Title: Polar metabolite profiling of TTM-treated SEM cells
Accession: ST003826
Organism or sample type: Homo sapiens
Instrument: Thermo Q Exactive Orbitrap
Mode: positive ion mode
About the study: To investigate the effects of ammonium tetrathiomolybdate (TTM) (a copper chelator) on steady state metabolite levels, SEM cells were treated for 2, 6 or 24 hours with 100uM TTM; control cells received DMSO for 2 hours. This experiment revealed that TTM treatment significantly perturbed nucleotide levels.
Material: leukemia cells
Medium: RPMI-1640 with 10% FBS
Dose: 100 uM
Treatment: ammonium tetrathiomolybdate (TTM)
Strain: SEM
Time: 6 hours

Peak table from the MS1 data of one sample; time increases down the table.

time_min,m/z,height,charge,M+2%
10.89,219.051,8.4e5,-,-
10.89,319.064,7.7e5,-,-
10.89,312.093,7.5e5,-,-
10.89,398.073,5.4e5,-,-
10.89,265.104,5.4e5,-,-
10.89,406.099,4.2e5,-,-
10.89,304.067,4.1e5,-,-
10.89,213.040,3.9e5,-,-
10.89,420.115,3.6e5,-,-
10.89,260.038,2.9e5,-,-
10.89,300.093,2.7e5,-,-
10.89,214.035,2.5e5,-,-
10.89,328.067,2.3e5,-,-
10.89,430.099,2.0e5,-,-
10.89,238.056,1.9e5,-,-
10.89,171.029,1.8e5,-,-
10.89,386.130,1.8e5,-,-
10.89,737.997,1.6e5,-,-
10.89,241.033,1.6e5,-,-
10.89,326.072,1.5e5,-,-
10.89,109.102,1.3e5,-,-
10.90,274.056,8.9e5,-,-
10.90,330.083,5.5e5,-,-
10.90,348.093,5.4e5,-,-
10.90,279.072,4.4e5,-,-
10.90,381.114,3.4e5,-,-
10.90,358.078,3.0e5,-,-
10.90,158.045,2.6e5,-,-
10.90,155.034,2.1e5,-,-
10.90,285.072,2.1e5,-,-
10.90,220.046,1.8e5,-,-
10.90,363.104,1.8e5,-,-
10.90,438.066,1.6e5,-,-
10.90,405.114,1.5e5,-,-
10.90,367.135,1.4e5,-,-
10.90,458.094,1.2e5,-,-
10.90,229.082,1.2e5,-,-
10.92,250.056,4.3e5,-,-
10.92,231.012,4.2e5,-,-
10.92,226.056,2.9e5,-,-
10.92,328.088,2.8e5,-,-
10.92,134.118,2.2e5,-,-
10.92,260.197,1.9e5,-,-
10.92,349.088,1.7e5,-,-
10.92,139.039,1.6e5,-,-
10.92,340.067,1.6e5,-,-
10.92,118.050,1.5e5,-,-
10.92,464.105,1.3e5,-,-
10.92,152.035,1.1e5,-,-
10.94,336.093,7.8e5,-,-
10.94,276.072,6.9e5,-,-
10.94,177.051,6.4e5,-,-
10.94,171.041,5.2e5,-,-
10.94,305.049,4.8e5,-,-
10.94,398.131,4.3e5,-,-
10.94,291.083,4.3e5,-,-
10.94,372.093,4.0e5,-,-
10.94,376.088,3.6e5,-,-
10.94,357.094,3.6e5,-,-
10.94,167.034,2.8e5,-,-
10.94,256.046,2.3e5,-,-
10.94,392.083,2.2e5,-,-
10.94,345.094,2.1e5,-,-
10.94,400.088,2.0e5,-,-
10.94,460.110,1.9e5,-,-
10.94,617.824,1.8e5,-,-
10.94,335.039,1.7e5,-,-
10.94,330.046,1.3e5,-,-
10.96,306.083,7.7e5,-,-
10.96,252.072,7.7e5,-,-
10.96,366.104,7.1e5,-,-
10.96,337.172,6.0e5,-,-
10.96,334.078,5.9e5,-,-
10.96,378.104,5.8e5,-,-
10.96,354.104,5.0e5,-,-
10.96,360.093,4.5e5,-,-
10.96,388.088,4.5e5,-,-
10.96,362.109,4.5e5,-,-
10.96,384.115,4.0e5,-,-
10.96,424.110,3.9e5,-,-
10.96,438.126,3.8e5,-,-
10.96,292.067,3.7e5,-,-
10.96,418.099,3.0e5,-,-
10.96,204.051,3.0e5,-,-
10.96,448.110,2.5e5,-,-
10.96,454.121,2.5e5,-,-
10.96,442.064,2.5e5,-,-
10.96,339.104,2.3e5,-,-
10.96,259.045,2.1e5,-,-
10.96,301.067,2.0e5,-,-
10.96,369.103,1.8e5,-,-
10.96,344.109,1.8e5,-,-
10.96,317.049,1.7e5,-,-
10.96,434.130,1.6e5,-,-
10.96,462.125,1.6e5,-,-
10.96,353.119,1.6e5,-,-
10.96,370.078,1.6e5,-,-
10.96,352.067,1.5e5,-,-
10.96,490.121,1.5e5,-,-
10.96,268.067,1.4e5,-,-
